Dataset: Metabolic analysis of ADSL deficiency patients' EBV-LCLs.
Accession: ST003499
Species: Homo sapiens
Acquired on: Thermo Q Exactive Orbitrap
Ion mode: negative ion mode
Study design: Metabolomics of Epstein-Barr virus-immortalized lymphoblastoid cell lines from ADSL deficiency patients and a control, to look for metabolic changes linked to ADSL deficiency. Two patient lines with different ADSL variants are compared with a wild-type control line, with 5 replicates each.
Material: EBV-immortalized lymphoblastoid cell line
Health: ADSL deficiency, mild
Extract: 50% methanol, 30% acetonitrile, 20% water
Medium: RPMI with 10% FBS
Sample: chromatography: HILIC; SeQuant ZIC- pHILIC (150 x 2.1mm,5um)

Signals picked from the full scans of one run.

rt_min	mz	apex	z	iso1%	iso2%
0.23	94.981	5.2e6	-	-	-
0.33	84.009	8.6e5	-	-	-
0.35	121.030	8.4e5	-	-	-
0.52	91.022	1.8e6	-	-	-
0.57	84.009	7.7e5	-	-	-
0.59	121.030	8.6e5	-	-	-
0.61	138.020	9.4e5	-	-	-
0.71	84.009	8.3e5	-	-	-
0.74	121.030	8.2e5	-	-	-
0.82	116.929	1.5e6	-	-	-
0.86	138.020	9.6e5	-	-	-
0.86	121.030	8.1e5	-	-	-
0.91	91.022	2.0e6	-	-	-
0.93	121.030	8.8e5	-	-	-
0.97	94.981	5.4e6	-	-	-
0.97	84.009	7.7e5	-	-	-
1.05	84.009	7.0e5	-	-	-
1.18	91.022	1.8e6	-	-	-
1.18	138.020	9.3e5	-	-	-
1.20	116.929	2.9e6	-	-	-
1.20	86.000	8.7e5	-	-	-
1.24	788.547	2.8e6	1	49	26
1.24	885.552	2.5e6	1	52	-
1.24	747.520	1.9e6	1	68	24
1.24	887.566	1.7e6	1	52	-
1.24	836.545	1.2e6	1	53	-
1.24	473.283	1.1e6	1	26	-
1.24	760.515	9.6e5	1	43	16
1.24	834.531	9.5e5	-	-	-
1.24	861.552	8.6e5	1	60	-
1.24	786.531	8.3e5	1	56	-
1.24	835.535	8.2e5	-	-	-
1.24	883.536	6.8e5	1	48	-
1.26	339.200	2.3e6	1	23	4
1.26	381.232	7.7e5	1	20	-
1.29	293.180	9.3e6	1	15	5
1.29	337.206	1.1e6	1	15	-
1.29	353.201	1.0e6	1	21	-
1.29	746.514	7.5e5	-	-	-
1.31	265.148	4.0e7	1	13	4
1.31	311.169	3.3e6	1	19	4
1.31	325.185	3.1e6	1	19	7
1.31	309.174	1.4e6	1	18	-
1.31	297.153	1.1e6	1	17	-
1.31	742.541	9.3e5	1	46	-
1.31	668.433	7.8e5	1	43	11
1.31	744.556	6.8e5	1	40	-
1.33	283.264	5.9e6	1	19	2
1.33	640.401	4.2e6	1	38	8
1.33	281.249	1.3e6	1	21	-
1.33	536.506	7.9e5	1	40	-
1.35	255.233	7.8e6	1	18	2
1.35	277.145	2.3e6	1	19	-
1.35	303.145	2.3e6	1	15	-
1.35	848.603	9.7e5	1	45	-
1.37	436.246	6.7e6	1	21	3
1.37	792.541	3.0e6	1	48	-
1.37	818.557	1.4e6	1	50	-
1.37	766.529	1.2e6	1	56	-
1.37	227.202	1.1e6	1	15	-
1.39	374.245	9.2e7	1	22	3
1.39	820.573	4.7e6	1	52	15
1.39	749.499	4.1e6	1	49	14
1.39	846.589	2.0e6	1	55	-
1.39	199.170	1.7e6	1	15	-
1.39	794.556	1.5e6	1	45	10
1.39	87.045	1.3e6	-	-	-
1.39	390.240	8.8e5	1	22	-
1.39	420.251	7.1e5	1	30	-
1.43	395.244	1.5e6	1	30	-
1.43	763.562	6.9e5	1	44	18
1.45	280.265	7.4e5	1	20	-
1.49	333.092	1.6e7	1	17	4
1.49	192.049	7.7e6	1	10	5
1.49	289.102	1.5e6	1	17	-
1.54	242.176	9.3e5	1	13	-
1.58	91.022	1.8e6	-	-	-
1.60	123.902	9.0e5	-	-	-
1.62	237.125	8.3e6	1	12	-
1.62	129.056	1.6e6	1	6	-
1.64	190.054	6.3e6	1	8	-
1.64	202.109	3.2e6	-	-	-
1.64	135.045	9.5e5	-	-	-
1.64	192.067	8.4e5	-	-	-
1.64	186.114	7.8e5	-	-	-
1.66	87.045	1.4e6	-	-	-
1.66	178.051	7.6e5	-	-	-
1.68	84.009	1.1e6	-	-	-
1.70	169.098	2.5e6	1	9	-
1.70	121.030	1.0e6	-	-	-
1.70	102.056	8.4e5	1	6	-
1.74	218.103	3.9e6	1	10	-
1.85	437.240	9.9e5	1	27	-
1.87	75.009	3.7e6	-	-	-
1.89	91.022	1.9e6	-	-	-
1.91	75.009	2.4e7	-	-	-
1.91	87.045	1.4e6	-	-	-
1.95	75.009	4.6e7	-	-	-
1.99	75.009	7.3e7	-	-	-
1.99	84.009	9.9e5	-	-	-
1.99	248.973	7.3e5	-	-	-
2.06	75.009	8.4e7	-	-	-
2.12	75.009	8.6e7	-	-	-
2.12	77.013	8.4e5	-	-	-
2.14	75.009	8.5e7	-	-	-
2.14	138.020	9.6e5	-	-	-
2.16	91.022	2.2e6	-	-	-
2.20	115.077	2.2e6	-	-	-
2.22	75.009	8.5e7	-	-	-
2.22	121.030	1.0e6	-	-	-
2.24	87.045	1.5e6	-	-	-
2.31	190.054	1.5e6	-	-	-
2.33	172.958	1.4e6	-	-	-
2.35	75.009	9.4e7	1	2	1
2.39	194.906	6.9e5	-	-	-
2.41	108.996	6.9e5	-	-	-
2.43	87.045	1.4e6	-	-	-
2.45	75.009	7.8e7	-	-	-
2.49	93.035	4.5e6	-	-	-
2.49	91.022	2.3e6	-	-	-
2.49	143.108	1.6e6	-	-	-
2.49	129.092	9.1e5	-	-	-
2.49	116.929	7.6e5	-	-	-
2.52	94.981	6.5e6	-	-	-
2.54	115.077	2.6e6	-	-	-
2.54	239.140	1.5e6	1	13	4
2.54	114.936	1.1e6	-	-	-
2.54	138.020	1.1e6	-	-	-
2.54	130.931	1.0e6	-	-	-
2.54	154.087	9.8e5	1	10	-
2.56	237.125	1.4e7	1	13	1
2.56	101.061	3.5e6	-	-	-
2.58	190.054	7.8e6	1	7	-
2.58	135.045	4.3e6	1	8	-
2.58	121.030	3.9e6	1	8	-
2.58	178.051	3.3e6	-	-	-
2.58	176.039	2.8e6	-	-	-
2.58	87.045	2.1e6	-	-	-
2.58	353.049	2.0e6	1	18	-
2.58	192.067	1.6e6	-	-	-
2.58	129.056	1.5e6	1	6	-
2.58	186.114	1.4e6	-	-	-
2.58	173.045	1.1e6	-	-	-
2.58	202.109	1.1e6	-	-	-
2.58	159.056	6.9e5	-	-	-
2.58	157.051	6.7e5	-	-	-
2.60	137.036	3.4e6	1	6	2
2.60	121.041	3.1e6	-	-	-
2.60	191.083	1.3e6	1	13	7
2.60	85.030	1.2e6	-	-	-
2.62	192.034	8.7e5	-	-	-
2.66	89.024	1.1e6	-	-	-
2.70	168.067	1.0e6	1	8	-
2.73	133.051	7.6e5	1	5	-
2.73	194.906	7.0e5	-	-	-
2.75	87.009	2.9e6	1	4	-
2.77	94.981	6.7e6	-	-	-
2.81	130.051	1.0e6	-	-	-
2.83	218.103	5.3e6	1	9	-
2.83	178.051	9.2e5	1	11	-
2.87	89.024	4.4e6	-	-	-
2.89	130.051	1.3e6	-	-	-
2.94	84.009	7.2e5	-	-	-
2.98	172.958	2.0e6	-	-	-
3.02	166.018	1.1e6	-	-	-
3.04	89.024	1.1e7	1	3	-
3.13	130.051	1.2e6	-	-	-
3.13	138.020	9.1e5	-	-	-
3.17	89.024	4.1e7	1	3	-
3.17	134.047	1.6e6	1	6	-
3.21	160.061	1.8e6	1	9	-
3.21	84.009	7.6e5	-	-	-
3.23	181.051	1.3e6	1	10	-
3.23	166.018	1.2e6	-	-	-
3.25	94.981	7.0e6	-	-	-
3.25	102.056	6.8e5	-	-	-
3.27	89.021	7.3e5	-	-	-
3.29	138.020	9.4e5	-	-	-
3.31	89.024	1.2e8	1	3	1
3.34	89.024	1.1e8	1	4	1
3.34	138.020	9.6e5	-	-	-
3.34	121.030	9.3e5	-	-	-
3.36	187.042	1.0e7	1	7	1
3.36	221.012	5.6e6	1	6	-
3.36	186.046	2.4e6	1	9	30
3.36	218.103	9.8e5	-	-	-
3.40	121.030	9.9e5	-	-	-
3.48	89.024	9.9e7	1	4	2
3.48	87.045	1.3e6	-	-	-
3.48	84.009	7.7e5	-	-	-
3.53	89.024	1.1e8	1	0	2
3.61	146.966	1.7e6	-	-	-
3.63	87.045	1.4e6	-	-	-
3.65	91.022	1.9e6	-	-	-
3.67	164.072	3.2e6	1	10	-
3.69	87.045	1.4e6	-	-	-
3.76	91.022	2.0e6	-	-	-
3.76	138.020	1.1e6	-	-	-
3.80	89.024	1.3e7	-	-	-
3.80	115.077	2.3e6	-	-	-
3.82	91.022	2.1e6	-	-	-
3.84	87.045	1.5e6	-	-	-
3.86	213.013	1.1e6	1	6	-
3.88	100.986	1.7e6	-	-	-
3.90	128.035	1.1e8	1	6	-
3.92	87.045	1.4e6	-	-	-
3.96	279.060	1.3e6	1	11	-
3.96	138.020	1.0e6	-	-	-
3.96	128.040	8.1e5	1	12	83
3.96	128.039	7.1e5	1	13	95
3.98	217.083	2.4e6	-	-	-
3.98	150.017	1.7e6	1	6	-
3.98	130.087	8.4e5	-	-	-
3.98	190.010	7.0e5	-	-	-
4.03	115.077	2.2e6	-	-	-
4.03	302.001	1.6e6	-	-	-
4.09	121.030	9.9e5	-	-	-
4.13	89.025	7.5e6	-	-	-
4.19	121.030	8.9e5	-	-	-
4.24	84.009	7.7e5	-	-	-
4.30	166.054	3.2e6	-	-	-
4.32	146.046	1.6e7	-	-	-
4.32	116.035	7.3e5	-	-	-
4.40	147.049	9.0e5	1	18	-
4.42	94.981	7.3e6	-	-	-
4.42	166.054	3.3e6	-	-	-
4.42	87.045	1.5e6	-	-	-
4.49	138.020	1.0e6	-	-	-
4.53	102.056	6.8e5	-	-	-
4.57	87.045	1.4e6	-	-	-
4.66	130.087	1.5e7	1	7	1
4.68	94.981	7.1e6	-	-	-
4.72	94.981	7.5e6	-	-	-
4.72	89.025	4.0e6	-	-	-
4.76	166.054	3.4e6	-	-	-
4.78	102.056	6.9e5	-	-	-
4.85	93.035	3.9e6	-	-	-
4.89	91.022	1.9e6	-	-	-
4.91	148.044	1.5e6	-	-	-
4.95	94.981	7.9e6	-	-	-
5.04	94.981	7.8e6	1	1	1
5.06	84.009	7.7e5	-	-	-
5.10	166.054	3.4e6	-	-	-
5.23	143.108	1.3e6	-	-	-
5.25	166.054	3.4e6	-	-	-
5.25	87.045	1.4e6	-	-	-
5.27	151.026	2.6e6	1	6	-
5.37	172.958	3.0e6	-	-	-
5.37	121.030	9.4e5	-	-	-
5.37	194.906	7.9e5	-	-	-
5.48	91.022	1.9e6	-	-	-
5.61	102.056	7.1e5	-	-	-
5.63	166.054	3.4e6	-	-	-
5.69	94.981	8.3e6	-	-	-
5.69	166.054	3.3e6	-	-	-
5.69	91.022	1.9e6	-	-	-
5.71	89.025	3.1e6	-	-	-
5.73	84.009	7.4e5	-	-	-
5.75	80.917	6.8e5	-	-	-
5.77	100.986	1.8e6	-	-	-
5.77	91.022	1.8e6	-	-	-
5.84	94.981	7.7e6	-	-	-
5.84	87.045	1.4e6	-	-	-
5.94	91.022	1.9e6	-	-	-
5.99	87.045	1.4e6	-	-	-
6.01	116.072	3.1e6	1	5	-
6.07	124.122	2.5e7	1	5	1
6.09	138.020	8.9e5	-	-	-
6.11	123.902	1.3e6	-	-	-
6.13	87.045	1.3e6	-	-	-
6.20	87.045	1.3e6	-	-	-
6.22	91.022	1.8e6	-	-	-
6.30	96.970	5.1e6	-	-	-
6.32	91.022	1.8e6	-	-	-
6.34	138.020	9.2e5	-	-	-
6.36	96.970	7.7e6	-	-	-
6.36	87.045	1.4e6	-	-	-
6.40	92.928	7.6e5	-	-	-
6.43	187.038	9.2e5	1	6	30
6.45	136.892	1.4e6	-	-	-
6.45	84.009	7.6e5	-	-	-
6.47	96.970	1.5e7	-	-	-
6.47	87.045	1.2e6	-	-	-
6.53	135.030	2.3e7	-	-	-
6.53	114.056	1.8e7	1	6	-
6.53	134.895	4.5e6	-	-	-
6.59	136.033	9.9e5	-	-	-
6.61	94.925	1.5e6	-	-	-
6.63	96.970	2.4e7	-	-	-
6.65	132.868	5.6e6	-	-	-
6.65	136.863	1.5e6	-	-	-
6.68	134.895	4.1e6	-	-	-
6.68	134.865	3.9e6	-	-	-
6.70	98.967	8.8e6	1	1	1
6.70	91.022	1.4e6	-	-	-
6.70	273.102	7.1e5	-	-	-
6.72	94.925	1.9e6	-	-	-
6.74	246.057	1.3e6	1	8	39
6.78	92.928	2.7e6	-	-	-
6.78	94.925	2.0e6	-	-	-
6.80	96.970	2.3e7	1	1	1
6.80	208.935	1.1e7	1	0	41
6.80	134.895	3.1e6	-	-	-
6.80	286.912	2.1e6	-	-	-
6.80	209.934	1.1e6	1	13	40
6.80	288.909	8.4e5	-	-	-
6.84	130.957	1.2e6	-	-	-
6.91	87.045	1.2e6	-	-	-
6.91	103.999	6.8e5	-	-	-
6.93	170.833	3.4e6	-	-	-
6.93	168.836	2.0e6	-	-	-
6.93	172.830	1.8e6	-	-	-
6.95	169.834	6.0e6	-	-	-
6.95	167.837	4.5e6	-	-	-
6.95	171.831	2.8e6	-	-	-
6.95	91.022	1.7e6	-	-	-
6.95	87.045	1.3e6	-	-	-
6.95	173.829	6.9e5	-	-	-
6.97	94.981	7.0e6	-	-	-
7.03	94.981	7.6e6	-	-	-
7.05	87.045	1.4e6	-	-	-
7.05	138.020	9.2e5	-	-	-
7.09	215.033	6.2e6	-	-	-
7.09	287.052	2.9e6	1	11	2
7.09	217.030	2.1e6	1	7	2
7.09	135.030	1.4e6	-	-	-
7.18	87.045	1.4e6	-	-	-
7.18	84.009	7.6e5	-	-	-
7.20	123.902	1.3e6	-	-	-
7.20	258.982	7.9e5	1	7	98
7.24	179.056	9.5e5	1	8	-
7.24	242.052	8.2e5	1	8	-
7.26	180.067	3.5e6	-	-	-
7.28	96.970	1.7e6	-	-	-
7.37	120.067	8.7e5	1	5	-
7.41	135.030	2.0e6	-	-	-
7.43	138.020	9.9e5	-	-	-
7.45	121.030	9.6e5	-	-	-
7.52	87.045	1.4e6	-	-	-
7.60	167.021	1.3e6	1	6	-
7.60	143.108	1.3e6	-	-	-
7.60	84.009	7.6e5	-	-	-
7.62	135.030	1.3e6	-	-	-
7.73	93.035	3.8e6	-	-	-
7.73	87.045	1.4e6	-	-	-
7.77	166.054	3.4e6	-	-	-
7.77	165.040	2.0e6	-	-	-
7.77	84.009	7.1e5	-	-	-
7.79	94.981	8.8e6	-	-	-
7.84	84.009	6.7e5	-	-	-
7.98	164.039	1.3e6	-	-	-
8.00	166.054	3.7e6	-	-	-
8.00	91.022	2.0e6	-	-	-
8.02	102.056	1.1e6	-	-	-
8.02	84.009	7.2e5	-	-	-
8.09	181.072	4.6e6	1	7	-
8.22	245.043	2.4e6	1	7	-
8.22	84.009	7.8e5	-	-	-
8.24	94.981	9.3e6	-	-	-
8.24	96.970	7.7e5	-	-	-
8.28	87.045	1.4e6	-	-	-
8.47	84.009	8.3e5	-	-	-
8.66	166.054	3.8e6	-	-	-
8.68	87.045	1.3e6	-	-	-
8.70	94.981	9.1e6	-	-	-
8.72	195.051	6.5e6	1	6	-
8.74	100.986	2.0e6	-	-	-
8.76	166.054	3.8e6	-	-	-
8.76	84.009	9.3e5	-	-	-
8.78	172.958	3.9e6	-	-	-
8.82	91.022	2.0e6	-	-	-
8.87	94.981	9.4e6	-	-	-
8.89	96.970	6.8e5	-	-	-
8.91	166.054	3.8e6	-	-	-
8.99	292.017	7.9e5	-	-	-
9.01	91.022	1.8e6	-	-	-
9.01	87.045	1.4e6	-	-	-
9.06	118.051	7.7e6	1	4	1
9.12	91.022	1.8e6	-	-	-
9.14	194.906	1.3e6	-	-	-
9.14	116.929	1.0e6	-	-	-
9.20	89.024	2.0e6	-	-	-
9.20	91.022	1.9e6	-	-	-
9.20	125.007	7.4e5	-	-	-
9.22	124.007	9.4e7	1	2	5
9.22	249.022	3.3e6	1	4	9
9.25	87.045	1.4e6	-	-	-
9.27	89.025	2.4e6	-	-	-
9.27	164.000	1.1e6	-	-	-
9.29	297.973	2.4e6	-	-	-
9.29	91.022	1.9e6	-	-	-
9.29	118.051	1.4e6	-	-	-
9.31	271.004	2.6e6	-	-	-
9.39	84.009	9.5e5	-	-	-
9.41	88.040	8.3e5	-	-	-
9.43	91.022	1.9e6	-	-	-
9.48	94.981	9.3e6	-	-	-
9.50	130.051	2.0e7	1	6	1
9.50	310.115	6.7e5	1	11	-
9.52	87.045	1.4e6	-	-	-
